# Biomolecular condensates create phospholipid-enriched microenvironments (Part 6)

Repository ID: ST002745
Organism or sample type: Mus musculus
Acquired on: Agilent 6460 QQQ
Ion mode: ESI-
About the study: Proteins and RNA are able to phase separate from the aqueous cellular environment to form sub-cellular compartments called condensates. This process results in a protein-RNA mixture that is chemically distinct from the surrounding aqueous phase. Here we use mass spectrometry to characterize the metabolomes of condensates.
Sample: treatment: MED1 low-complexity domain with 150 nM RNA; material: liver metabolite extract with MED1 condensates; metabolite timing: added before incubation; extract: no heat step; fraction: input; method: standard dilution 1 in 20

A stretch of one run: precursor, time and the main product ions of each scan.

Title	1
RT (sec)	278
#	Mass	relative abundance (%)
1	255.200	100

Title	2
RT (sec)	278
#	Mass	relative abundance (%)
1	255.200	100

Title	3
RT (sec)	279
#	Mass	relative abundance (%)
1	288.290	100

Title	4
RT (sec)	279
#	Mass	relative abundance (%)
1	241.200	100

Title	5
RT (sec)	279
#	Mass	relative abundance (%)
1	241.000	100

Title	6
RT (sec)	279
#	Mass	relative abundance (%)
1	255.200	100

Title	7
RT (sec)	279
#	Mass	relative abundance (%)
1	255.200	100

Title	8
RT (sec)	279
#	Mass	relative abundance (%)
1	255.200	100

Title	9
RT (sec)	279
#	Mass	relative abundance (%)
1	255.200	100

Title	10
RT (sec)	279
#	Mass	relative abundance (%)
1	288.290	100

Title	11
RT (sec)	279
#	Mass	relative abundance (%)
1	241.200	100

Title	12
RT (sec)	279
#	Mass	relative abundance (%)
1	241.000	100

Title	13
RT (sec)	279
#	Mass	relative abundance (%)
1	255.200	100

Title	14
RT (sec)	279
#	Mass	relative abundance (%)
1	255.200	100

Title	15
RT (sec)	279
#	Mass	relative abundance (%)
1	255.200	100

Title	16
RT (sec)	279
#	Mass	relative abundance (%)
1	255.200	100

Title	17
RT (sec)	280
#	Mass	relative abundance (%)
1	288.290	100

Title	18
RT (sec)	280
#	Mass	relative abundance (%)
1	241.200	100

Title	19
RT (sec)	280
#	Mass	relative abundance (%)
1	241.000	100

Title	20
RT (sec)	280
#	Mass	relative abundance (%)
1	255.200	100

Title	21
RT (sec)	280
#	Mass	relative abundance (%)
1	255.200	100

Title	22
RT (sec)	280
#	Mass	relative abundance (%)
1	255.200	100

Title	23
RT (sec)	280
#	Mass	relative abundance (%)
1	255.200	100

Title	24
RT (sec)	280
#	Mass	relative abundance (%)
1	288.290	100

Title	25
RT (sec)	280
#	Mass	relative abundance (%)
1	241.200	100

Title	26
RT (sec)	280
#	Mass	relative abundance (%)
1	241.000	100

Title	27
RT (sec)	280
#	Mass	relative abundance (%)
1	255.200	100

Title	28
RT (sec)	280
#	Mass	relative abundance (%)
1	255.200	100

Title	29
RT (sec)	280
#	Mass	relative abundance (%)
1	255.200	100

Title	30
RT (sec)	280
#	Mass	relative abundance (%)
1	255.200	100

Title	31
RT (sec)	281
#	Mass	relative abundance (%)
1	288.290	100

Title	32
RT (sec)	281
#	Mass	relative abundance (%)
1	241.200	100

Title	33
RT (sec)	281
#	Mass	relative abundance (%)
1	241.000	100

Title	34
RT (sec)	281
#	Mass	relative abundance (%)
1	255.200	100

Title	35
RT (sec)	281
#	Mass	relative abundance (%)
1	255.200	100

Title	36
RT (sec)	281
#	Mass	relative abundance (%)
1	255.200	100

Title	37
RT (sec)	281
#	Mass	relative abundance (%)
1	255.200	100

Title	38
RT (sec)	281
#	Mass	relative abundance (%)
1	288.290	100

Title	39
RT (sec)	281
#	Mass	relative abundance (%)
1	241.200	100

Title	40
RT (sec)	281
#	Mass	relative abundance (%)
1	241.000	100

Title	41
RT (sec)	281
#	Mass	relative abundance (%)
1	255.200	100

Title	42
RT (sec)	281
#	Mass	relative abundance (%)
1	255.200	100

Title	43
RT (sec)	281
#	Mass	relative abundance (%)
1	255.200	100

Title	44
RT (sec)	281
#	Mass	relative abundance (%)
1	255.200	100

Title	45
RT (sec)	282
#	Mass	relative abundance (%)
1	288.290	100

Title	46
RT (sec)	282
#	Mass	relative abundance (%)
1	241.200	100

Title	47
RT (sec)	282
#	Mass	relative abundance (%)
1	241.000	100

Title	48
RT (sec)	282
#	Mass	relative abundance (%)
1	255.200	100

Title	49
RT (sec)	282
#	Mass	relative abundance (%)
1	255.200	100

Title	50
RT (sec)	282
#	Mass	relative abundance (%)
1	255.200	100

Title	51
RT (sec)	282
#	Mass	relative abundance (%)
1	255.200	100

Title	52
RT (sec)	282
#	Mass	relative abundance (%)
1	288.290	100

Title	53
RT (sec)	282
#	Mass	relative abundance (%)
1	241.200	100

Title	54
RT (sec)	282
#	Mass	relative abundance (%)
1	241.000	100

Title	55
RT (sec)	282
#	Mass	relative abundance (%)
1	255.200	100

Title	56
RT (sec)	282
#	Mass	relative abundance (%)
1	255.200	100

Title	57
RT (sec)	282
#	Mass	relative abundance (%)
1	255.200	100

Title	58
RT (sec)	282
#	Mass	relative abundance (%)
1	255.200	100

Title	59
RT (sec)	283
#	Mass	relative abundance (%)
1	288.290	100

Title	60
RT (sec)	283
#	Mass	relative abundance (%)
1	241.200	100

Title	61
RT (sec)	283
#	Mass	relative abundance (%)
1	241.000	100

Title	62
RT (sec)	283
#	Mass	relative abundance (%)
1	255.200	100

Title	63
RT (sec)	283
#	Mass	relative abundance (%)
1	255.200	100

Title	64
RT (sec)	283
#	Mass	relative abundance (%)
1	255.200	100

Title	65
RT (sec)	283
#	Mass	relative abundance (%)
1	255.200	100

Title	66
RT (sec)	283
#	Mass	relative abundance (%)
1	288.290	100

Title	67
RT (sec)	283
#	Mass	relative abundance (%)
1	241.200	100

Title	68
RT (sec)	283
#	Mass	relative abundance (%)
1	241.000	100

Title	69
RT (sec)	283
#	Mass	relative abundance (%)
1	255.200	100

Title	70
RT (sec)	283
#	Mass	relative abundance (%)
1	255.200	100

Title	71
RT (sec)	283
#	Mass	relative abundance (%)
1	255.200	100

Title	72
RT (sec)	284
#	Mass	relative abundance (%)
1	255.200	100

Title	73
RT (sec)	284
#	Mass	relative abundance (%)
1	288.290	100

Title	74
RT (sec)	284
#	Mass	relative abundance (%)
1	241.200	100

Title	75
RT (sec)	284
#	Mass	relative abundance (%)
1	241.000	100

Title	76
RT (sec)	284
#	Mass	relative abundance (%)
1	255.200	100

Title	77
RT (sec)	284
#	Mass	relative abundance (%)
1	255.200	100

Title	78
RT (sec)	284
#	Mass	relative abundance (%)
1	255.200	100

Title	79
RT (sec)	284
#	Mass	relative abundance (%)
1	255.200	100

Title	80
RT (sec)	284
#	Mass	relative abundance (%)
1	288.290	100

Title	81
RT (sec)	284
#	Mass	relative abundance (%)
1	241.200	100

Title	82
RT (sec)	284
#	Mass	relative abundance (%)
1	241.000	100

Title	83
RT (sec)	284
#	Mass	relative abundance (%)
1	255.200	100

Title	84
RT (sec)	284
#	Mass	relative abundance (%)
1	255.200	100

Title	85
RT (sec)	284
#	Mass	relative abundance (%)
1	255.200	100

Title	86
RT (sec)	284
#	Mass	relative abundance (%)
1	255.200	100

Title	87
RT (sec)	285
#	Mass	relative abundance (%)
1	288.290	100

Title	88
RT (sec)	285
#	Mass	relative abundance (%)
1	241.200	100

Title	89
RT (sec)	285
#	Mass	relative abundance (%)
1	241.000	100

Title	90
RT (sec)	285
#	Mass	relative abundance (%)
1	255.200	100

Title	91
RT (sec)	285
#	Mass	relative abundance (%)
1	255.200	100

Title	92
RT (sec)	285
#	Mass	relative abundance (%)
1	255.200	100

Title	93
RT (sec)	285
#	Mass	relative abundance (%)
1	255.200	100

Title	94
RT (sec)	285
#	Mass	relative abundance (%)
1	288.290	100

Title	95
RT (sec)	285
#	Mass	relative abundance (%)
1	241.200	100

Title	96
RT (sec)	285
#	Mass	relative abundance (%)
1	241.000	100

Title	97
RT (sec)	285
#	Mass	relative abundance (%)
1	255.200	100

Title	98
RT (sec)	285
#	Mass	relative abundance (%)
1	255.200	100

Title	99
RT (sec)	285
#	Mass	relative abundance (%)
1	255.200	100

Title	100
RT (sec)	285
#	Mass	relative abundance (%)
1	255.200	100

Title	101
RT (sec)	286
#	Mass	relative abundance (%)
1	288.290	100

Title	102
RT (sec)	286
#	Mass	relative abundance (%)
1	241.200	100

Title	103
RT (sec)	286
#	Mass	relative abundance (%)
1	241.000	100

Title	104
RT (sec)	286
#	Mass	relative abundance (%)
1	255.200	100

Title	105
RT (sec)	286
#	Mass	relative abundance (%)
1	255.200	100

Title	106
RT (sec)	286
#	Mass	relative abundance (%)
1	255.200	100

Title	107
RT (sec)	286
#	Mass	relative abundance (%)
1	255.200	100

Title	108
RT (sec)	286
#	Mass	relative abundance (%)
1	288.290	100

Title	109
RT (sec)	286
#	Mass	relative abundance (%)
1	241.200	100

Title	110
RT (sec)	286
#	Mass	relative abundance (%)
1	241.000	100

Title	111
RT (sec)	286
#	Mass	relative abundance (%)
1	255.200	100

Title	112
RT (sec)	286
#	Mass	relative abundance (%)
1	255.200	100

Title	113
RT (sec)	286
#	Mass	relative abundance (%)
1	255.200	100

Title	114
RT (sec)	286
#	Mass	relative abundance (%)
1	255.200	100

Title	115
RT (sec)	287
#	Mass	relative abundance (%)
1	288.290	100

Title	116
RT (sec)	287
#	Mass	relative abundance (%)
1	241.200	100

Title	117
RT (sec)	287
#	Mass	relative abundance (%)
1	241.000	100

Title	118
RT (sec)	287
#	Mass	relative abundance (%)
1	255.200	100
